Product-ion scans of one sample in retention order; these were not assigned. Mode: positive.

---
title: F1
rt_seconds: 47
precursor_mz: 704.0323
mz: [80.9466, 166.9581, 275.8892, 278.0584, 278.9128, 322.9958, 333.0462, 346.9926, 490.0520, 511.7090, 518.0104, 527.0541, 578.0688, 643.9437, 644.0113, 644.9323, 645.0030, 646.9265]
height: [0.11, 0.06, 0.09, 0.07, 0.05, 0.05, 0.07, 0.12, 0.11, 0.08, 0.12, 0.06, 0.06, 0.10, 1.00, 0.09, 0.19, 0.08]

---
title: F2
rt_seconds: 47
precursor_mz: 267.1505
mz: [81.0572, 89.0549, 141.0970, 145.0587, 173.0918, 178.0192, 188.0865, 193.0139, 213.1069, 249.1812, 263.0917]
height: [0.63, 0.40, 1.00, 0.40, 0.70, 0.40, 0.81, 0.81, 0.44, 0.58, 0.42]

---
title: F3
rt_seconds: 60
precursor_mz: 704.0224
mz: [84.0790, 212.8520, 243.0241, 354.9460, 394.9487, 407.1876, 408.3992, 446.0296, 459.0844, 460.1795, 476.9541, 479.1780, 588.9300, 590.9438, 622.0331, 644.0130, 645.0057, 700.8950]
height: [0.10, 0.09, 0.09, 0.07, 0.07, 0.11, 0.08, 0.06, 0.07, 0.07, 0.10, 0.07, 0.07, 0.07, 0.11, 1.00, 0.36, 0.08]

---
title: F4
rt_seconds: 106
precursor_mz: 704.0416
mz: [80.9477, 83.0647, 266.9698, 288.0569, 321.0242, 363.0074, 391.8926, 392.8952, 460.9439, 483.0991, 509.0630, 511.0905, 582.0143, 585.9653, 602.0090, 644.0139, 645.0201, 692.6619]
height: [0.05, 0.06, 0.07, 0.08, 0.06, 0.07, 0.05, 0.09, 0.06, 0.06, 0.07, 0.08, 0.06, 0.06, 0.05, 1.00, 0.14, 0.06]

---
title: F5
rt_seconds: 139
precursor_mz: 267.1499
mz: [95.0826, 135.1181, 152.0304, 161.0127, 172.0538, 187.1198, 221.1493, 232.1343, 250.1519, 265.1391]
height: [0.53, 1.00, 0.36, 0.25, 0.36, 0.55, 0.31, 0.33, 0.41, 0.36]

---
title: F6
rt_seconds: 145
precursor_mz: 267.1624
mz: [133.1022, 150.0247, 157.0867, 167.0665, 192.9976, 196.0293, 220.0480, 225.1070, 231.1360, 243.9073, 249.1469, 250.0140, 265.1434]
height: [0.64, 0.70, 0.52, 0.82, 0.55, 0.64, 0.73, 0.76, 0.88, 0.70, 0.76, 1.00, 0.79]

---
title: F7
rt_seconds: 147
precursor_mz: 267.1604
mz: [121.1028, 127.1147, 161.1192, 164.9883, 207.1306, 213.9111, 237.0297, 237.0786, 240.0071, 242.9797, 244.9745, 246.0771, 249.1431, 265.0798]
height: [0.27, 0.37, 0.46, 0.59, 0.42, 0.34, 0.34, 0.34, 0.54, 0.44, 0.39, 0.27, 1.00, 0.29]

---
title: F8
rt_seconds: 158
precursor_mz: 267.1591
mz: [127.1087, 179.0516, 193.1219, 197.0448, 201.0384, 209.1214, 221.1216, 223.1373, 230.0455, 231.0437, 248.1212, 249.1421, 256.0648, 265.1372, 267.1558]
height: [0.06, 0.06, 0.06, 0.05, 0.05, 0.12, 0.05, 0.09, 0.06, 0.06, 0.06, 0.07, 0.06, 0.05, 1.00]

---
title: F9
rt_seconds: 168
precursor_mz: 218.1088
mz: [110.9745, 119.0892, 130.9965, 144.0825, 146.9918, 158.9979, 166.0154, 180.0522, 181.0473, 182.1292, 183.0991, 191.0016, 196.0570, 218.1114]
height: [0.40, 0.36, 0.46, 0.38, 0.32, 0.38, 0.48, 0.40, 1.00, 0.70, 0.40, 0.48, 0.56, 0.48]

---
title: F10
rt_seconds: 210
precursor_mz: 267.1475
mz: [121.1090, 145.0999, 158.0714, 185.1304, 189.0765, 193.0946, 197.0144, 209.1266, 211.0286, 215.1291, 242.9953, 244.9807, 249.1617, 261.0775, 262.0960, 262.9838]
height: [0.95, 0.54, 0.63, 0.95, 1.00, 0.49, 0.41, 0.61, 0.93, 0.59, 0.63, 0.71, 0.41, 0.46, 0.44, 0.41]

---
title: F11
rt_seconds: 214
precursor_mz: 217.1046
mz: [84.9571, 100.9909, 125.0056, 133.9279, 165.0006, 170.0982, 173.0826, 174.0168, 174.9856, 175.0754, 181.0175, 181.0882, 183.0141, 183.1049, 193.0030, 212.0133, 217.1060]
height: [0.19, 0.14, 0.06, 0.07, 0.06, 0.12, 0.07, 0.11, 0.11, 0.08, 0.07, 0.09, 0.08, 0.06, 0.27, 0.06, 1.00]

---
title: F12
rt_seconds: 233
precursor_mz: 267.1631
mz: [123.0671, 143.0535, 160.0655, 162.9500, 177.0063, 179.0323, 204.9911, 208.0091, 215.1121, 219.1094, 221.0300, 231.1241, 242.9905, 247.0852, 249.1471, 255.2103, 256.0001, 265.1444]
height: [0.69, 0.59, 0.67, 0.65, 0.82, 0.63, 0.96, 0.65, 0.63, 0.84, 0.63, 0.67, 0.65, 0.96, 0.71, 0.67, 0.67, 1.00]

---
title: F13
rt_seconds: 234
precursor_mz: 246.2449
mz: [80.9451, 149.1126, 173.0099, 196.0784, 227.0273, 235.0886, 246.2441]
height: [0.07, 0.08, 0.07, 0.07, 0.09, 0.05, 1.00]

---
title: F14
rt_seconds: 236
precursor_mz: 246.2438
mz: [83.0485, 88.0731, 98.9773, 142.9489, 144.9989, 155.0023, 170.0397, 171.0546, 174.0116, 175.0279, 186.9881, 189.0070, 191.0275, 201.0083, 209.0351, 228.2291, 229.2392, 246.2442]
height: [0.06, 0.06, 0.05, 0.05, 0.05, 0.06, 0.04, 0.07, 0.04, 0.11, 0.08, 0.05, 0.05, 0.07, 0.06, 0.07, 0.07, 1.00]

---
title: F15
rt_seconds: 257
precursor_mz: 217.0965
mz: [79.0546, 84.9601, 100.9881, 113.0635, 135.0834, 146.9969, 149.9392, 158.1579, 165.0072, 183.0188, 185.0676, 191.0647, 192.0516, 194.9182, 195.0179, 195.1105, 207.0519, 213.9051]
height: [0.56, 0.97, 0.71, 0.79, 0.73, 0.79, 0.50, 0.97, 1.00, 0.88, 0.73, 0.68, 0.68, 0.56, 0.65, 0.59, 0.97, 0.59]

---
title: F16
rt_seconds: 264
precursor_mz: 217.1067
mz: [111.0802, 117.0235, 128.9875, 131.0089, 146.9973, 149.0099, 150.0271, 165.0874, 166.0411, 167.0234, 169.0681, 183.0168, 191.0330, 193.0035, 195.0172, 217.1054]
height: [0.05, 0.08, 0.06, 0.06, 0.04, 0.05, 0.06, 0.06, 0.07, 0.06, 0.08, 0.04, 0.06, 0.18, 0.04, 1.00]

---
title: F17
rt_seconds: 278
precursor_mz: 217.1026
mz: [79.0547, 128.9841, 137.0129, 144.9656, 170.0558, 174.9923, 177.0040, 181.0891, 183.0185, 199.0383, 211.0178, 217.1029]
height: [0.10, 0.06, 0.06, 0.08, 0.09, 0.14, 0.11, 0.07, 0.05, 0.07, 0.10, 1.00]

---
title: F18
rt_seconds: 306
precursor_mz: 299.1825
mz: [80.9487, 103.0966, 124.9941, 176.9373, 181.0934, 196.0769, 211.0773, 221.0702, 254.1901, 256.8320, 257.9965, 259.1628, 273.1025, 279.1990, 281.0818, 297.1206, 297.2361, 299.1846]
height: [0.07, 0.06, 0.08, 0.06, 0.05, 0.07, 0.09, 0.05, 0.08, 0.08, 0.06, 0.05, 0.08, 0.08, 0.06, 0.06, 0.06, 1.00]

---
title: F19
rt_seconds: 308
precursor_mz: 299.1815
mz: [89.0590, 128.0605, 129.0527, 155.1088, 168.1430, 186.0036, 188.9984, 219.0081, 223.0273, 229.0763, 244.0724, 250.0780, 262.0712, 281.1545, 283.1787, 297.1820, 297.2366, 299.1831]
height: [0.06, 0.07, 0.08, 0.09, 0.05, 0.08, 0.07, 0.07, 0.05, 0.08, 0.11, 0.07, 0.06, 0.07, 0.06, 0.06, 0.25, 1.00]

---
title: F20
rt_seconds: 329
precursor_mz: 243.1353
mz: [131.0884, 143.1054, 167.1354, 179.1225, 188.0267, 193.0623, 208.0456, 214.0951, 218.8849, 221.0131, 233.0737, 239.9512, 243.1364]
height: [0.13, 0.10, 0.06, 0.07, 0.08, 0.13, 0.08, 0.06, 0.06, 0.08, 0.05, 0.07, 1.00]

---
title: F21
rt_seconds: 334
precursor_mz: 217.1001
mz: [112.9923, 149.0743, 159.0956, 165.0093, 174.9830, 183.0200, 183.0973, 193.0052, 211.0119]
height: [0.76, 0.59, 0.59, 1.00, 0.85, 0.68, 0.50, 0.71, 0.65]

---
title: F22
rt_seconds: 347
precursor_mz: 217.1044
mz: [97.9914, 135.1212, 161.0044, 165.0001, 175.9819, 177.0056, 177.1868, 182.0535, 183.0099, 192.9977, 203.9826, 205.0874, 217.1057]
height: [0.10, 0.12, 0.11, 0.07, 0.09, 0.07, 0.12, 0.08, 0.05, 0.11, 0.09, 0.10, 1.00]

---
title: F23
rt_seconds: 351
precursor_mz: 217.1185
mz: [100.9887, 119.0009, 125.0557, 137.0843, 184.0394, 193.0189, 194.1152, 199.0713, 209.0353]
height: [0.56, 0.56, 0.58, 0.53, 0.47, 1.00, 0.83, 0.83, 0.56]

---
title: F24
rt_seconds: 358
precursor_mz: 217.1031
mz: [95.0859, 118.9988, 156.1400, 173.0097, 173.0991, 174.9571, 175.9687, 193.0034, 200.1290, 209.9691, 217.1037]
height: [0.12, 0.06, 0.05, 0.08, 0.12, 0.12, 0.12, 0.06, 0.08, 0.07, 1.00]

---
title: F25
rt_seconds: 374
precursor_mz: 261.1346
mz: [122.9149, 153.0556, 155.1070, 178.9909, 237.1337, 242.9571, 246.1427, 248.9184, 261.1328]
height: [0.11, 0.08, 0.05, 0.06, 0.11, 0.06, 0.09, 0.05, 1.00]

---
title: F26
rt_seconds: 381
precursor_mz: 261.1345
mz: [80.9468, 147.0736, 188.0848, 194.9702, 207.0511, 209.0349, 212.1091, 215.1792, 222.0581, 224.0609, 225.1053, 261.1327]
height: [0.08, 0.07, 0.05, 0.08, 0.09, 0.07, 0.09, 0.07, 0.08, 0.07, 0.06, 1.00]

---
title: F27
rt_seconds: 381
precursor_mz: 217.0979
mz: [80.9438, 105.0345, 141.0816, 145.0163, 163.0235, 187.9983, 194.1072]
height: [0.54, 0.68, 0.62, 0.70, 1.00, 0.95, 0.65]

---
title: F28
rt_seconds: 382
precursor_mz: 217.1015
mz: [133.9283, 145.1143, 150.0207, 159.0337, 180.9786, 192.9921, 196.0676]
height: [0.39, 0.61, 0.33, 0.45, 0.31, 0.49, 1.00]

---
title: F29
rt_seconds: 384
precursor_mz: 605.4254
mz: [169.0290, 275.9599, 282.2904, 325.1077, 338.3511, 371.3956, 379.2671, 397.8698, 412.3690, 414.7383, 424.6779, 430.2095, 445.1609, 524.0209, 558.1439, 603.0449, 603.3176, 605.4259]
height: [0.07, 0.09, 0.08, 0.10, 0.07, 0.07, 0.11, 0.10, 0.09, 0.09, 0.08, 0.08, 0.08, 0.11, 0.09, 0.08, 0.13, 1.00]

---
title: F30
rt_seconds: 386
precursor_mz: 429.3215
mz: [151.0766, 172.9523, 190.0568, 191.0132, 211.0909, 219.1217, 258.9477, 264.8885, 273.9968, 283.0268, 312.9471, 335.2145, 337.2288, 346.1434, 385.0109, 426.8259, 427.2961, 429.3225]
height: [0.11, 0.09, 0.12, 0.09, 0.06, 0.07, 0.06, 0.08, 0.08, 0.12, 0.11, 0.06, 0.08, 0.07, 0.07, 0.09, 0.10, 1.00]

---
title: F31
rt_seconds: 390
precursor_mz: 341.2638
mz: [91.0561, 155.0537, 161.0173, 175.0635, 185.0152, 185.1173, 206.0867, 243.1315, 274.0206, 298.0337, 318.1059, 321.2753, 322.2500, 329.0172, 339.1411, 339.1766, 341.2668]
height: [0.14, 0.06, 0.07, 0.08, 0.05, 0.07, 0.06, 0.05, 0.12, 0.06, 0.05, 0.06, 0.10, 0.06, 0.10, 0.08, 1.00]

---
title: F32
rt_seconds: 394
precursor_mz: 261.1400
mz: [149.0132, 150.9037, 172.0202, 172.9986, 203.0187, 215.1063, 245.1025]
height: [0.60, 0.87, 0.57, 1.00, 0.60, 0.57, 0.73]

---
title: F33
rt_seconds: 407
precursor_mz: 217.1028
mz: [140.9507, 141.0921, 161.0210, 177.0116, 217.1050]
height: [0.05, 0.07, 0.09, 0.14, 1.00]

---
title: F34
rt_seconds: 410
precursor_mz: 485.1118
mz: [110.8643, 117.0925, 179.1092, 185.0777, 253.1446, 282.9183, 299.0812, 313.2870, 320.9308, 401.3250, 409.1949, 418.2891, 437.1329, 467.2186, 476.7757, 482.8184, 483.3975, 485.1078]
height: [0.07, 0.08, 0.09, 0.09, 0.08, 0.08, 0.07, 0.07, 0.08, 0.11, 0.09, 0.08, 0.10, 0.09, 0.08, 0.12, 0.13, 1.00]

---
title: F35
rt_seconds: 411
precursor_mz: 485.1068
mz: [142.9451, 197.0763, 223.0664, 298.0700, 301.0617, 347.0558, 381.1942, 420.1758, 424.2794, 442.0419, 458.7904, 465.1827, 482.3119, 482.7972, 483.1629, 483.2367, 483.3598, 485.1108]
height: [0.12, 0.09, 0.07, 0.10, 0.08, 0.08, 0.08, 0.07, 0.09, 0.06, 0.11, 0.07, 0.07, 0.10, 0.13, 0.06, 0.07, 1.00]

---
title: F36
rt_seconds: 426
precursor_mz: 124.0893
mz: [123.0798, 124.0388, 124.0622, 124.0878, 124.1133]
height: [0.06, 0.10, 0.05, 1.00, 0.10]

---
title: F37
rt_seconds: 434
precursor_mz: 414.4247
mz: [115.0792, 180.1744, 200.0485, 269.0244, 282.2710, 326.1290, 333.0735, 352.3891, 366.4061, 366.4391, 372.1751, 378.4153, 385.2048, 394.3986, 396.4203, 397.4298, 409.2676, 412.2004]
height: [0.19, 0.13, 0.19, 0.15, 0.13, 0.20, 0.15, 0.27, 0.17, 0.17, 0.12, 0.12, 0.13, 0.11, 1.00, 0.25, 0.14, 0.12]

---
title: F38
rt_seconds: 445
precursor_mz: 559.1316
mz: [117.9632, 159.1188, 164.9225, 225.0586, 266.2722, 274.0762, 281.3012, 282.2733, 299.0836, 305.0800, 372.1913, 373.1036, 374.0974, 383.1162, 556.4468, 557.4553, 557.5369, 559.1316]
height: [0.06, 0.05, 0.06, 0.06, 0.05, 0.05, 0.10, 0.08, 0.09, 0.06, 0.06, 0.09, 0.06, 0.06, 0.06, 0.05, 0.06, 1.00]

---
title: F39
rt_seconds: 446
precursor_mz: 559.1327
mz: [80.9483, 223.0623, 224.0640, 266.9852, 281.2953, 285.0178, 285.2464, 291.2143, 299.0974, 300.1000, 314.2861, 339.0674, 357.0639, 371.1016, 373.1078, 374.1143, 556.4088, 559.1313]
height: [0.05, 0.14, 0.04, 0.04, 0.15, 0.04, 0.05, 0.05, 0.04, 0.05, 0.05, 0.04, 0.07, 0.06, 0.10, 0.04, 0.04, 1.00]

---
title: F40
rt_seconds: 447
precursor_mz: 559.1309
mz: [103.0345, 113.0001, 225.0428, 227.0406, 249.1113, 281.2938, 282.2788, 283.2317, 299.0776, 371.0963, 372.1041, 373.1130, 374.1051, 464.9213, 475.2048, 551.0910, 551.7346, 559.1325]
height: [0.04, 0.04, 0.05, 0.04, 0.05, 0.09, 0.14, 0.05, 0.07, 0.06, 0.12, 0.09, 0.10, 0.04, 0.04, 0.05, 0.05, 1.00]

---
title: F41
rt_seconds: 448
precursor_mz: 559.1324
mz: [82.9386, 135.0056, 225.0407, 225.0672, 251.1105, 271.1159, 281.2933, 281.3130, 282.2794, 283.3103, 286.0169, 358.0732, 373.1051, 374.0952, 395.2144, 425.2324, 555.3215, 559.1311]
height: [0.09, 0.10, 0.10, 0.14, 0.11, 0.12, 0.12, 0.12, 0.25, 0.10, 0.13, 0.13, 0.18, 0.12, 0.12, 0.10, 0.11, 1.00]

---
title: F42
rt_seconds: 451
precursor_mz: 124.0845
mz: [123.0072, 123.0504, 123.0779, 123.0955, 124.0880]
height: [0.06, 0.09, 0.07, 0.25, 1.00]

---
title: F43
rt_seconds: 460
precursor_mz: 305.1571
mz: [234.9724, 261.8666, 303.1405, 303.2005, 305.1567]
height: [0.08, 0.09, 0.08, 0.08, 1.00]

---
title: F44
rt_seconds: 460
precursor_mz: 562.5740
mz: [116.9812, 130.0935, 133.0876, 156.1131, 235.0406, 241.1309, 279.0576, 281.2949, 282.2803, 283.2840, 285.2119, 289.1439, 312.3242, 329.2259, 507.4213, 560.8109, 561.0646, 562.5688]
height: [0.07, 0.09, 0.10, 0.10, 0.08, 0.11, 0.10, 0.34, 0.39, 0.20, 0.14, 0.07, 0.07, 0.09, 0.08, 0.08, 0.08, 1.00]

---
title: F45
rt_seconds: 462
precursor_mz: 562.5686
mz: [141.0931, 217.1058, 226.9497, 228.0589, 255.1539, 279.1621, 281.2928, 282.2761, 282.3369, 283.2830, 285.2025, 289.1488, 324.3305, 335.1712, 409.0312, 460.2213, 523.2490, 562.5699]
height: [0.06, 0.06, 0.06, 0.05, 0.05, 0.05, 0.35, 0.14, 0.05, 0.06, 0.13, 0.05, 0.06, 0.06, 0.06, 0.06, 0.05, 1.00]

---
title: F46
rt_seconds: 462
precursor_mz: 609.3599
mz: [83.0894, 157.1230, 177.1155, 213.1502, 219.2130, 220.9160, 245.1340, 255.1264, 285.2055, 329.2586, 330.2321, 494.2183, 508.3789, 601.2726, 605.9102, 606.9143, 607.4457, 607.6457]
height: [0.53, 0.68, 1.00, 0.47, 0.74, 0.64, 0.66, 0.72, 0.87, 0.60, 0.64, 0.57, 0.55, 0.47, 0.81, 0.53, 0.55, 0.66]

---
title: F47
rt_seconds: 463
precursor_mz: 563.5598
mz: [231.0552, 235.0340, 241.1794, 270.1928, 281.2959, 282.2893, 285.2014, 293.1786, 308.2672, 319.0103, 329.2358, 337.2800, 345.2518, 365.1617, 561.2823, 561.3923, 561.4483, 563.5655]
height: [0.11, 0.41, 0.13, 0.14, 1.00, 0.40, 0.29, 0.12, 0.13, 0.11, 0.19, 0.13, 0.13, 0.13, 0.18, 0.11, 0.11, 0.72]

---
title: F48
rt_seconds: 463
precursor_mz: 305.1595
mz: [106.0367, 249.0781, 303.1470, 305.1576]
height: [0.06, 0.06, 0.13, 1.00]

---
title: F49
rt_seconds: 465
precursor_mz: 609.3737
mz: [121.0866, 225.1150, 237.1134, 243.1789, 275.6984, 285.2047, 315.0449, 323.0418, 329.2337, 336.2596, 373.2553, 409.1933, 525.3324, 530.8320, 570.0302, 607.4077, 607.4720, 609.3738]
height: [0.05, 0.06, 0.07, 0.05, 0.05, 0.13, 0.05, 0.06, 0.12, 0.05, 0.05, 0.09, 0.05, 0.05, 0.07, 0.05, 0.10, 1.00]

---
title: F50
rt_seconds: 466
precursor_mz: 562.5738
mz: [82.9353, 161.1327, 166.0900, 235.0380, 269.1310, 281.1505, 281.2485, 281.2683, 281.2982, 282.2912, 282.7321, 324.3457, 329.2221, 393.0107, 426.9647, 529.1663, 559.2323, 562.5697]
height: [0.06, 0.06, 0.05, 0.05, 0.06, 0.07, 0.07, 0.13, 0.33, 0.15, 0.05, 0.05, 0.07, 0.05, 0.05, 0.05, 0.05, 1.00]

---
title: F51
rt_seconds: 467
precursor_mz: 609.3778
mz: [163.1465, 185.1173, 191.0211, 235.0373, 279.0606, 284.8337, 285.2024, 323.0955, 329.2342, 340.1662, 373.3001, 398.3543, 409.1969, 467.3185, 489.3887, 509.0302, 607.3553, 609.3749]
height: [0.05, 0.05, 0.10, 0.08, 0.14, 0.06, 0.08, 0.05, 0.24, 0.07, 0.07, 0.11, 0.08, 0.07, 0.06, 0.08, 0.12, 1.00]

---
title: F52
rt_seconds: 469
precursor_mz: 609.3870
mz: [195.0015, 224.9117, 237.1110, 259.0407, 268.2082, 279.0543, 282.0676, 285.2035, 329.2307, 354.3530, 373.2530, 376.2233, 409.1871, 422.2284, 426.3366, 510.3797, 565.3256, 607.4499]
height: [0.21, 0.21, 0.28, 0.25, 0.21, 0.39, 0.24, 0.20, 1.00, 0.19, 0.63, 0.20, 0.25, 0.23, 0.30, 0.20, 0.29, 0.32]

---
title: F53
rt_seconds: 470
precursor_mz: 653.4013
mz: [100.0469, 157.1256, 184.0699, 253.1037, 255.2687, 268.2074, 316.0231, 323.0845, 323.8135, 329.2448, 367.1230, 373.2529, 483.3708, 622.7729, 642.7333, 645.6051, 651.4142, 653.3994]
height: [0.08, 0.08, 0.08, 0.09, 0.08, 0.07, 0.09, 0.09, 0.07, 0.07, 0.08, 0.17, 0.14, 0.12, 0.12, 0.09, 0.24, 1.00]

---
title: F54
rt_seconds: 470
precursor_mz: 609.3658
mz: [80.9463, 235.0333, 276.1588, 279.0732, 282.2744, 285.2104, 329.2258, 329.2476, 358.9361, 377.2252, 410.1879, 429.3759, 476.3828, 495.2362, 570.3043, 591.4438, 603.8694, 606.4349]
height: [0.37, 0.51, 0.41, 0.29, 0.29, 0.29, 0.81, 1.00, 0.50, 0.38, 0.38, 0.31, 0.37, 0.32, 0.29, 0.37, 0.32, 0.31]

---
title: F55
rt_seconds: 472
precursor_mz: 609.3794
mz: [83.0901, 95.0854, 150.0924, 213.9908, 231.0421, 239.1296, 268.1655, 279.0628, 297.1271, 323.0825, 327.2780, 329.2295, 330.2343, 468.3722, 486.3728, 549.3706, 607.4200, 609.3735]
height: [0.07, 0.05, 0.05, 0.05, 0.05, 0.08, 0.06, 0.08, 0.08, 0.06, 0.05, 0.21, 0.11, 0.06, 0.05, 0.05, 0.05, 1.00]

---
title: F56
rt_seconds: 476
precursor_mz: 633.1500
mz: [89.0569, 135.1180, 203.0023, 228.1666, 293.2092, 293.2767, 301.0333, 334.2773, 343.2092, 351.2220, 356.0748, 359.1880, 439.7015, 497.3935, 631.1918, 631.3557, 631.4218, 633.1412]
height: [0.08, 0.07, 0.07, 0.08, 0.12, 0.07, 0.07, 0.07, 0.16, 0.07, 0.11, 0.07, 0.07, 0.11, 0.16, 1.00, 0.14, 0.40]

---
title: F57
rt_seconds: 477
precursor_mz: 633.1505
mz: [108.0835, 158.0953, 226.0503, 299.0646, 300.0601, 301.0648, 329.2263, 352.9222, 356.0727, 357.0716, 357.1233, 371.1039, 372.0950, 373.0960, 445.1205, 572.3444, 631.3506, 633.1495]
height: [0.17, 0.09, 0.15, 0.09, 0.08, 0.15, 0.09, 0.08, 0.07, 0.12, 0.08, 0.07, 0.08, 0.15, 0.07, 0.07, 0.64, 1.00]

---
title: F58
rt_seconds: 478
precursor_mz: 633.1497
mz: [117.0930, 224.0632, 225.0482, 239.1547, 286.0097, 301.0614, 337.1528, 356.0842, 371.1060, 372.0963, 373.0996, 374.1013, 431.0790, 433.2484, 631.3558, 631.4217, 631.5648, 633.1479]
height: [0.04, 0.04, 0.04, 0.04, 0.04, 0.04, 0.04, 0.05, 0.04, 0.13, 0.15, 0.06, 0.05, 0.04, 0.33, 0.08, 0.04, 1.00]

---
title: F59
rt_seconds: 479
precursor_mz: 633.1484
mz: [117.0897, 133.0831, 187.0404, 225.0416, 246.1031, 269.9989, 283.0301, 297.0841, 356.0794, 371.0873, 373.0973, 374.0998, 395.2752, 447.1194, 495.2842, 631.3600, 631.4261, 633.1539]
height: [0.08, 0.07, 0.08, 0.09, 0.07, 0.07, 0.08, 0.08, 0.08, 0.10, 0.18, 0.08, 0.10, 0.10, 0.07, 0.82, 0.08, 1.00]

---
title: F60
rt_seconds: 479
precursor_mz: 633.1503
mz: [109.0994, 114.0895, 151.0436, 239.0666, 299.0832, 324.2916, 343.1278, 355.0733, 372.1090, 373.0977, 376.2305, 446.1228, 630.3626, 630.4365, 631.3538, 631.4133, 631.5671, 633.1479]
height: [0.04, 0.04, 0.05, 0.04, 0.04, 0.05, 0.04, 0.09, 0.05, 0.10, 0.05, 0.04, 0.07, 0.07, 1.00, 0.18, 0.09, 0.50]

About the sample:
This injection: blank or medium control
